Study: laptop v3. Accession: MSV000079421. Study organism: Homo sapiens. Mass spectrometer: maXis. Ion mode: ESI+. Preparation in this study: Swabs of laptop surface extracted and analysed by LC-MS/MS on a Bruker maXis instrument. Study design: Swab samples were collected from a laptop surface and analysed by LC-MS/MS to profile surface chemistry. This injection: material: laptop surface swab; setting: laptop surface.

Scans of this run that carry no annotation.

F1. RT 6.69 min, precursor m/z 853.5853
121.1011 1
125.1110 1
137.1425 1
147.1146 2
163.0932 1
171.1012 2
184.0731 1
186.1419 1
218.1267 1
227.1277 2
267.1186 1
276.2203 1
351.2474 1
351.6645 1
365.1338 1
367.2175 2
395.1883 1
395.2476 1
408.1847 1
463.2523 1
477.3321 1
491.3362 1
493.3305 1
511.3156 1
523.2954 1
562.3732 1
579.3170 1
581.3296 1
664.3184 1
664.4125 1
849.5234 1
850.5140 1
851.5124 2
851.5539 1
851.5623 3
853.5844 100

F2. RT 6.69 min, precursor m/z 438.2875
102.0649 4
107.0833 3
118.9583 3
119.0827 3
128.9186 3
137.1366 3
147.1223 3
167.1484 4
175.1476 3
185.1556 3
187.1435 3
204.8715 4
207.8452 3
229.9362 3
239.1339 3
259.1672 3
261.2651 3
266.1834 3
285.2460 3
287.2074 3
292.0536 3
351.1836 3
355.2610 3
377.3173 4
384.4660 3
393.3522 5
394.3507 3
400.2924 3
401.2677 3
415.1972 3
415.3512 3
424.3560 3
435.3103 3
435.3474 3
436.3047 5
438.2881 100

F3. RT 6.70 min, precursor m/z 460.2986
105.0682 10
107.0839 10
108.0527 10
109.1028 10
111.0811 10
133.1088 15
149.1382 10
151.0675 11
153.0898 29
159.0906 11
179.1050 14
181.1180 11
185.7785 13
193.0803 10
209.1172 13
213.1179 18
217.1557 11
229.1980 10
258.1470 11
271.2458 11
277.1729 11
281.1867 10
287.1939 11
288.1991 10
300.2185 10
315.0266 11
319.2407 10
349.2038 10
372.3431 11
415.3568 27
416.3564 11
425.3359 11
433.3125 11
457.3542 18
458.3774 11
460.2984 100

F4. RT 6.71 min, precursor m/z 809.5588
98.9825 1
104.1060 1
125.0961 1
131.0874 1
147.8777 1
151.1139 1
155.0678 1
157.1050 1
164.9217 1
169.0201 1
177.1280 1
184.0728 13
187.1436 1
189.1300 1
210.1046 1
215.1733 1
227.1336 2
229.1588 1
261.1055 1
273.1223 1
275.2177 1
293.1634 1
307.2088 1
369.2395 1
435.3348 1
438.2398 1
582.3402 1
584.7363 1
705.1727 1
769.9590 1
784.6176 1
806.5405 1
807.4912 2
807.5537 1
807.5721 2
809.5581 100

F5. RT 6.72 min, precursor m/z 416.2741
109.0996 6
124.0896 5
127.1141 6
135.1216 5
138.9625 5
141.1346 5
150.1328 5
161.0943 6
163.1160 7
174.1293 8
175.1475 6
197.1272 6
213.0898 6
213.1618 6
219.0616 5
223.1272 5
233.1526 4
239.2004 5
273.1321 5
285.2426 5
297.7324 7
299.2200 6
305.2734 5
317.1674 5
326.2856 5
344.3416 5
363.2665 5
373.2625 5
378.2646 5
379.3130 5
402.2242 5
413.2608 5
413.3230 10
414.2292 5
414.3269 8
416.2753 100

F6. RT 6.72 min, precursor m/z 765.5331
119.0793 1
127.1141 1
131.0838 1
156.0717 1
159.0752 1
159.1103 1
162.8621 1
163.1160 1
191.1289 1
203.1700 1
221.1681 1
263.2391 1
267.1580 1
292.1725 1
293.1795 1
317.1938 1
407.2369 1
421.2850 1
446.2649 1
487.3154 1
607.4132 1
636.9191 1
702.8879 1
737.4341 1
744.4059 1
747.5034 1
751.4213 1
751.7703 1
761.4282 1
761.5076 1
762.4634 1
763.3650 1
763.4440 2
763.5029 2
763.9636 1
765.5309 100

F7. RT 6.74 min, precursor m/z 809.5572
109.0783 5
113.0981 6
125.0012 5
125.0953 5
145.1003 5
157.0900 5
159.1170 8
164.1564 5
169.0872 5
184.0739 37
185.0742 7
188.0703 5
191.1089 5
197.0574 5
231.0047 5
235.0755 5
239.1081 5
270.1463 5
309.1526 5
331.1853 6
343.3238 6
351.1796 5
353.2658 5
415.1645 6
429.2486 5
433.3164 7
465.2701 8
465.3253 14
499.2621 5
548.2911 5
744.5305 5
805.5133 6
805.5521 6
806.5159 6
807.5090 12
809.5601 100

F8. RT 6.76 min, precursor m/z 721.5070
137.1098 1
151.1170 1
155.0690 1
195.1026 1
233.0767 1
249.1082 1
383.1996 1
423.1932 1
433.2574 1
463.2991 1
465.3325 1
549.4046 1
658.3450 1
717.4778 1
719.4487 2
719.6475 1
721.5060 100

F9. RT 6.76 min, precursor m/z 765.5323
109.0677 3
109.0990 3
122.0690 3
125.0951 3
143.0808 3
161.0653 3
171.1154 3
185.1339 3
197.0909 3
214.8030 3
227.0953 3
227.1283 4
245.1138 3
255.0634 3
263.2100 3
265.1844 3
266.1443 3
270.0646 3
296.2005 3
326.2317 3
347.2369 3
363.9566 3
365.2020 3
393.2377 3
446.2816 3
456.3528 3
507.3124 3
523.3895 3
616.3113 3
665.4512 3
703.8107 3
744.8506 3
754.8866 3
763.4319 3
763.4962 5
765.5320 100

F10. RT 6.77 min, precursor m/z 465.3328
109.0263 8
115.0564 9
131.0838 7
137.0562 9
145.1003 7
151.1090 7
155.0306 9
157.0961 7
159.0802 8
159.1003 7
161.1258 7
175.1106 7
183.1074 11
186.1336 7
187.1633 9
189.0424 8
191.1563 8
195.1026 7
214.1943 9
217.1585 9
234.1313 8
265.1266 7
275.1933 8
280.1671 10
304.8392 8
320.2076 7
335.1818 7
363.2551 7
379.7933 7
380.2391 8
395.3265 8
411.8164 7
424.8065 7
463.3002 12
463.3435 11
465.3321 100

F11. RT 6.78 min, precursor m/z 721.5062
107.0874 1
119.0840 2
125.0931 1
136.9259 1
145.1218 2
167.1111 2
171.1102 2
207.1389 1
211.0944 2
215.1820 2
227.1386 2
237.1166 2
238.1650 1
245.0920 2
245.1205 1
261.1910 1
275.1173 2
293.2032 2
300.1425 1
353.2471 2
359.7124 1
369.2031 2
465.3483 2
466.2915 1
534.3420 2
534.3817 2
535.2993 1
547.3613 2
565.7733 1
567.3210 2
628.2413 1
703.4586 2
717.4469 2
717.4920 1
719.4434 4
721.5050 100

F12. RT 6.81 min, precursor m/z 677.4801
105.0292 2
107.0796 3
109.1039 4
123.0432 2
124.9974 2
148.1219 2
173.1325 2
176.1013 2
203.1472 2
221.1383 2
231.1424 2
249.0741 2
271.1647 2
338.1882 2
345.2090 2
347.2550 2
349.2677 16
350.2678 3
353.2679 4
355.2044 2
357.6860 2
365.1334 2
403.2603 3
403.3453 3
417.2178 3
423.3689 2
461.2423 2
493.3310 2
493.3593 2
531.3122 2
532.3624 2
561.3161 2
633.7708 2
638.2141 2
675.4335 7
677.4783 100

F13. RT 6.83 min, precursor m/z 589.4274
107.0475 1
107.0839 1
108.0505 1
109.1156 1
122.1173 1
131.0985 1
135.0799 1
135.1215 1
143.0829 1
147.1194 1
157.1041 1
158.1010 1
183.0993 1
209.0774 1
271.2110 1
275.2742 1
304.2558 1
317.1752 2
318.1577 1
319.3422 1
365.7075 1
411.3624 11
412.3658 3
413.3654 1
429.3691 1
438.7393 1
496.9231 1
571.6298 1
587.3617 2
587.3830 1
587.3992 1
589.4280 100

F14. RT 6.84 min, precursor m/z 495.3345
91.0560 9
104.0391 11
106.0650 11
109.1052 10
110.1045 11
111.0434 12
119.0849 11
126.0959 9
135.1168 10
145.1026 10
146.1104 10
149.1354 9
159.1178 11
162.1345 10
168.0802 10
169.0950 9
171.0789 10
189.9430 10
193.1990 11
196.0564 11
197.1187 10
198.0971 12
231.1740 12
256.2174 11
267.1411 9
274.1748 9
294.0824 10
318.2854 9
320.2254 11
325.2123 10
343.2353 12
419.2546 10
428.2891 11
431.6828 11
493.3212 17
495.3330 100

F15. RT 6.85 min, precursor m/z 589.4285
105.0734 1
109.0990 1
111.0749 1
121.0998 1
123.0729 1
157.1000 1
163.1058 1
164.1105 1
195.0804 1
199.1425 1
215.2725 1
231.0984 1
287.0624 1
290.9840 1
291.1876 1
301.1528 1
305.2594 1
317.1725 4
318.1736 1
318.2011 1
319.1883 2
355.3058 1
395.3542 1
411.3605 4
412.3688 3
419.3008 1
419.4869 1
429.4052 1
446.4959 1
456.8925 1
543.0838 1
547.4069 1
586.3627 1
587.3645 1
587.4026 2
589.4277 100

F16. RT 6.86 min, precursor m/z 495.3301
47.0090 8
81.0795 8
93.0651 7
95.0962 8
121.0232 7
121.0642 9
127.0692 7
133.0950 7
151.0723 15
165.1362 7
173.1347 7
183.0925 9
184.9932 9
197.0992 8
198.1532 8
201.1230 10
205.1647 10
207.0060 8
211.0915 8
217.1174 7
223.1350 9
227.1343 10
240.1332 11
242.1744 8
275.0910 7
293.8745 9
295.0995 9
300.2700 8
307.2570 8
320.1151 7
345.1723 8
377.3352 8
476.3592 9
493.3183 11
493.3552 11
495.3276 100

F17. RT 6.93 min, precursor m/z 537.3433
95.0808 12
122.0933 10
129.0677 10
141.0710 14
145.1006 11
146.0649 10
157.1029 12
162.1398 12
181.0763 11
184.0668 13
189.2039 11
193.1246 10
199.1567 13
201.0245 13
211.0917 11
217.0415 10
227.0835 10
227.1824 11
277.1731 13
305.1833 13
325.1625 14
326.9112 10
335.1784 13
336.2314 10
337.2349 12
337.2605 13
339.2537 10
350.1820 11
350.2787 12
353.2998 13
387.2552 12
408.2617 11
477.3377 15
478.3191 12
535.3591 30
537.3484 100

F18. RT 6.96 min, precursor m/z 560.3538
95.0982 14
131.0839 15
136.0919 18
139.0751 15
139.1056 16
147.1146 16
155.1124 17
157.0951 14
165.0895 35
176.0963 14
191.1826 19
192.0455 16
235.1233 17
243.1410 22
247.0583 17
261.1458 80
285.0748 16
303.1508 15
304.2586 17
306.2472 15
307.2189 14
313.2798 15
331.1987 18
340.2506 15
349.2653 21
391.2726 15
400.3667 16
437.3080 14
448.3427 15
462.2941 15
490.3361 19
557.3517 30
557.3926 30
557.4420 17
558.3889 17
560.3536 100

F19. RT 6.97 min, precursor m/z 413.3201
73.9983 8
102.9448 8
105.0701 6
107.0896 6
118.0729 7
121.1000 9
122.1021 8
124.0346 6
145.0956 9
146.1044 16
152.1106 8
157.1026 7
187.1499 8
189.1657 7
200.0755 7
213.0929 5
214.1422 6
219.1148 8
253.2281 8
283.2614 7
301.2187 10
319.2267 7
340.2728 6
353.1430 3
387.9052 7
395.3744 5
411.3288 9
413.3224 100

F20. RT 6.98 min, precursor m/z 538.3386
103.1426 7
111.0867 8
124.0656 7
124.0878 8
139.0809 8
163.0745 10
169.1004 9
173.1323 8
178.0864 7
184.0723 7
191.0677 15
206.1028 7
245.1422 7
267.1188 8
274.2740 9
286.1638 7
308.6987 8
317.1374 9
335.1458 6
345.1986 7
376.2676 6
382.2509 7
433.2135 7
449.2951 7
457.3588 10
493.3593 8
495.9181 7
500.9704 7
520.3511 7
535.3221 10
535.3626 11
535.4026 16
536.3250 8
536.3600 10
536.3964 22
538.3448 100

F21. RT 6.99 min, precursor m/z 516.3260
113.0644 7
133.1015 7
149.0968 7
181.1192 7
184.0831 7
189.1657 7
191.1896 8
195.0946 7
205.0396 7
207.1121 7
220.1492 7
225.1400 7
229.1048 7
251.0778 8
256.8293 7
261.0789 7
279.0834 7
297.3622 7
300.2049 8
310.2975 8
313.2770 15
317.1339 8
365.3127 7
370.9786 8
387.1653 7
445.3039 10
449.2867 10
451.0925 7
496.3566 8
497.3717 9
507.1763 7
513.3578 24
514.3483 18
514.3943 7
514.4468 7
516.3262 100

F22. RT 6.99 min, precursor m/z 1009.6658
97.0670 10
136.0827 12
150.1013 11
153.0538 11
155.1076 11
184.0804 10
240.0256 10
246.1801 10
264.1306 10
276.7892 10
285.1052 10
291.1981 15
313.2962 10
345.1366 11
347.1966 10
363.1793 11
375.2205 12
381.1902 10
391.1273 11
439.2358 10
451.2953 16
494.3296 13
529.3852 10
575.3961 10
577.4268 10
591.4147 10
607.3403 11
665.4199 13
666.3398 10
765.4528 10
804.4722 10
835.4765 12
1005.6229 17
1006.6396 14
1007.6419 25
1009.6697 100

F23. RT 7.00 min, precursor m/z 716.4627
171.1104 9
217.1382 9
222.0949 10
227.1277 10
258.1344 9
262.2563 9
264.0983 9
285.0918 9
294.2124 10
319.1876 15
325.1371 9
345.2023 12
355.2013 12
361.2760 9
366.1379 9
391.3083 9
395.1768 10
415.2291 9
417.2211 9
417.2549 9
419.2064 12
425.2457 9
443.3170 9
446.2670 9
475.2970 18
527.3100 15
527.3602 16
533.2906 10
547.4168 10
574.3821 10
671.3777 11
682.9350 9
713.4538 29
714.1207 11
714.4687 27
716.4543 100

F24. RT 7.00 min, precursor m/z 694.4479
111.0855 7
134.9692 5
135.1194 5
151.1153 6
153.0918 5
184.0696 5
191.0274 4
191.1006 5
191.1428 5
199.1147 5
201.0697 5
227.1314 7
227.2634 5
231.2227 5
251.7494 4
293.2888 5
313.1589 4
315.1855 4
349.1983 7
372.2206 4
401.2349 5
411.3278 6
420.2005 4
439.2650 5
451.3394 9
493.2794 7
493.3795 5
690.4653 15
690.8464 7
691.3609 12
691.4362 21
691.4721 18
692.3710 7
692.4238 10
692.4831 20
694.4467 100

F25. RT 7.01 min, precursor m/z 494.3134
118.9691 11
124.0633 12
125.0954 11
127.0357 11
135.1239 15
151.1017 10
181.0869 12
193.1245 10
217.0853 22
229.1348 11
231.1741 13
234.0767 12
239.0867 11
243.1379 11
245.0735 13
291.2318 10
307.0969 10
313.2819 20
314.2682 14
319.2210 11
319.2762 12
333.2080 12
335.2074 11
365.2022 13
379.2705 10
380.1114 11
423.2916 13
426.8133 10
449.2948 15
457.9517 13
458.3263 11
491.2612 10
491.3319 38
492.3288 23
492.5314 11
494.3159 100

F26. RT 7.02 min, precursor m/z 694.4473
151.0726 10
153.0882 10
167.1056 8
179.1467 9
185.1286 9
209.1517 8
227.1325 12
236.1684 8
251.1635 8
262.0951 9
293.1694 10
303.1959 8
317.2045 11
331.1692 9
334.1561 10
335.2620 8
353.7858 8
367.2787 10
371.2772 8
392.3078 9
415.2336 9
464.5244 9
477.2826 8
497.9392 9
503.3006 10
623.4709 9
629.3846 9
677.4425 11
679.4053 10
690.4658 9
691.3580 30
691.4547 41
692.3979 13
692.4584 17
692.4785 17
694.4476 100

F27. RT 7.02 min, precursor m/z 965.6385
108.0465 8
110.0337 9
118.8607 9
133.0974 8
139.0423 7
147.0567 8
165.0903 8
185.1637 9
199.1567 9
237.1542 8
266.9561 8
281.1400 8
304.1870 8
319.1660 9
322.1679 8
348.1382 11
357.1488 8
357.2202 8
359.9541 11
373.1917 12
409.2018 8
455.2874 8
479.3153 7
481.3652 8
483.2831 8
516.2717 9
567.3696 12
609.3852 11
648.3777 8
683.3944 10
907.6447 9
961.6602 16
962.5947 12
962.6096 10
963.6003 14
965.6342 100

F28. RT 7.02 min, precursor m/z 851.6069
124.9998 6
128.1138 6
138.0943 7
171.1389 6
200.9117 6
209.2035 6
228.0974 6
243.1782 6
262.2690 6
268.1238 6
284.2192 6
307.2154 6
331.1855 6
333.1426 6
333.1789 6
347.1852 6
365.1969 9
383.2816 7
396.8543 6
403.2699 6
450.3112 6
509.3233 7
511.3338 6
519.3557 7
547.3511 8
548.3846 6
695.4398 7
791.4114 6
807.9797 6
813.5383 6
847.5078 9
848.4561 6
848.5628 8
849.5028 16
849.5445 14
851.6054 100

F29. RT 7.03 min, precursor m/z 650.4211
98.0648 5
113.0982 5
171.1000 6
189.1766 5
202.1732 5
207.1778 5
282.2014 5
291.1655 5
301.2290 5
327.1880 5
331.1567 5
335.2143 6
395.1727 5
397.3444 4
411.3206 6
417.3436 5
461.2815 4
464.7046 5
465.3504 6
484.3629 6
491.3368 5
502.2975 5
531.3589 5
533.2767 5
564.3841 4
565.3831 5
633.4227 5
633.5465 5
635.7908 6
647.3448 9
647.4232 19
647.4786 12
648.3447 9
648.4188 6
648.4727 8
650.4187 100

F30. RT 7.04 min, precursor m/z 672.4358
145.0501 10
150.9942 10
158.1162 10
197.1256 18
212.0984 10
212.1997 9
227.1358 13
239.1298 10
240.2382 9
249.1090 10
270.1367 11
272.8103 9
318.1758 9
347.2177 10
357.1903 9
358.7479 9
361.2337 11
372.3701 10
373.1918 12
376.2174 9
380.3403 11
401.2299 11
402.2763 12
421.0201 9
439.3598 10
452.3519 10
465.3521 10
527.3528 9
550.8137 11
601.3940 11
631.3860 11
651.4603 9
656.4214 10
669.4290 62
670.4379 25
672.4326 100

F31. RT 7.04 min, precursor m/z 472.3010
95.0849 20
97.0650 20
113.8820 21
116.0976 28
125.0665 22
127.1097 21
129.9049 19
143.0735 22
145.1052 19
153.1252 19
161.1336 34
175.1492 19
194.1180 19
199.1006 19
201.1522 20
209.1518 28
214.1625 20
217.1097 41
219.1765 19
227.1315 22
239.2392 19
248.1715 24
293.2512 19
300.3702 25
306.2299 19
311.2581 20
313.2720 25
314.2821 22
341.8813 20
347.2637 22
354.2648 21
371.2428 25
406.2426 21
469.3172 36
470.3296 41
472.2994 100

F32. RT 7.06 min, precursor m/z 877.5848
95.0808 2
96.0898 3
123.0775 3
133.0974 3
161.1008 3
171.1078 3
176.1148 3
182.1080 3
209.1158 5
211.0871 3
246.1831 3
267.1610 3
271.1215 3
277.1897 3
321.1420 3
337.1035 4
354.2462 3
395.1530 3
429.2656 3
434.2695 3
441.2664 3
451.2487 3
466.8205 3
471.3557 3
479.2955 3
507.2479 3
545.3185 3
549.3479 3
571.2932 3
698.4460 3
833.6495 3
873.6047 3
874.6058 4
875.5642 10
875.6343 5
877.5839 100

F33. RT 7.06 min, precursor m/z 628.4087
123.0664 4
135.0832 3
147.0793 3
147.1171 5
149.0957 3
165.1236 3
169.0461 3
171.1026 6
185.0935 3
195.1445 3
199.1259 3
199.1540 3
241.1020 3
278.1407 3
302.7080 3
309.1705 5
311.2545 3
319.2288 3
332.1926 3
343.2653 5
409.2391 3
415.2206 4
419.3244 3
421.3509 3
425.3372 3
438.3403 4
439.3433 4
485.3118 3
493.3573 5
545.3905 3
612.4304 4
625.0292 3
625.4305 5
626.4062 4
626.4393 10
628.4101 100

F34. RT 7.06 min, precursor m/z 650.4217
93.0825 6
165.1313 6
171.1196 6
177.1614 6
189.1958 6
221.0707 6
249.1813 6
251.1530 6
297.1693 7
299.2065 5
300.1945 5
302.2499 6
305.1716 6
314.2754 7
317.1830 8
321.1517 6
323.2649 6
348.2237 6
358.2096 6
367.2816 8
370.2742 5
409.2704 6
467.3469 5
483.3822 6
484.9351 6
491.3276 7
511.3523 5
517.3434 6
539.6190 7
547.4400 6
606.0716 6
635.4379 7
647.3328 7
647.4478 22
648.4388 13
650.4213 100

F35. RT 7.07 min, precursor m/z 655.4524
107.0875 8
125.0577 5
133.0699 5
133.1029 5
138.9720 5
145.0988 8
156.0873 5
161.1311 7
169.1133 5
183.1233 7
189.1256 8
192.1476 5
205.0396 5
211.0899 6
213.1190 6
214.1218 5
232.1064 5
293.2343 5
333.1761 5
341.3080 5
343.2321 5
363.1721 5
385.2777 6
402.2499 6
405.2653 5
447.3498 5
511.3361 13
512.3334 5
562.3876 5
614.7632 5
637.4376 5
651.4179 7
651.9268 7
652.4290 8
653.4494 14
655.4507 100

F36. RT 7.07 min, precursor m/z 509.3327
103.0537 51
105.0742 79
119.0864 38
123.0753 46
133.1043 41
153.0563 39
157.0977 43
181.0844 37
185.1287 39
186.1393 39
191.1813 38
201.0922 35
215.0977 35
250.1396 39
254.2418 34
257.1322 40
257.2565 54
257.9427 37
267.1299 46
269.1441 35
295.1136 45
322.0718 49
323.3149 41
353.2337 42
376.2792 35
413.2628 36
426.2797 34
448.2756 36
451.3417 38
455.3513 37
469.3330 38
491.2968 41
494.3295 36
502.4759 46
507.3314 100
507.3869 65

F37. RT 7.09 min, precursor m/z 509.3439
109.1013 10
119.0821 9
123.1239 10
146.1757 11
149.1296 8
156.1223 8
161.0959 8
165.1263 9
184.9963 9
189.1631 21
191.1209 9
197.0844 12
209.1088 8
213.1657 10
219.2209 8
231.0928 9
239.2346 8
241.1362 9
245.0707 9
257.2376 9
267.1255 9
313.2694 32
317.1624 10
321.2435 18
331.2222 8
339.2797 11
395.3035 10
418.6694 8
449.2827 9
455.3305 8
486.3071 8
495.3606 9
506.3458 13
507.3723 29
507.4454 9
509.3458 100

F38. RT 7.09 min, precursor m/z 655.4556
97.1042 8
107.0506 9
147.0762 10
147.1245 8
149.0968 8
150.9700 8
153.1179 10
163.8842 8
164.1108 8
169.1057 8
173.1389 9
206.9005 9
211.0970 17
213.1773 8
228.1278 9
233.1227 8
233.8063 14
240.1922 8
253.1840 9
262.8138 9
301.1741 9
317.2120 11
319.1750 9
335.2151 11
345.2247 8
346.2008 8
362.2710 10
401.2230 8
459.3151 8
632.3814 8
637.4449 10
638.4495 12
652.4097 12
652.4816 9
653.4576 22
655.4539 100

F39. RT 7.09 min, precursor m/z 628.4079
109.1034 18
131.0886 9
141.9795 10
166.1347 9
169.0876 9
187.1065 9
203.1534 10
215.1770 10
218.2034 10
233.1154 9
233.1701 10
244.0724 10
267.1651 11
275.1608 9
280.1942 11
283.1144 9
283.2415 11
289.2571 9
311.2056 11
317.1712 9
320.2332 9
333.1658 14
333.2665 10
403.2505 10
410.3638 9
437.3184 9
469.3333 10
502.3114 10
545.2419 9
611.4594 9
625.4207 14
625.4753 10
625.9121 10
626.4332 24
626.4653 13
628.4105 100

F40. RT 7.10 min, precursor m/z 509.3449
56.9612 5
105.0683 4
109.0992 5
109.1241 5
121.1021 7
134.1135 4
142.0790 4
149.1308 5
152.9949 4
161.1312 4
165.0905 5
175.1083 5
178.1687 5
187.1554 5
190.8736 4
191.1841 4
193.1164 4
197.0768 36
205.0887 4
207.0578 4
213.1598 4
236.1351 4
239.2407 4
251.1188 4
257.2439 5
297.7088 5
313.2764 5
313.3237 4
314.2700 9
359.2154 4
427.2576 4
433.4828 4
491.3367 5
506.3080 5
507.3338 7
509.3416 100
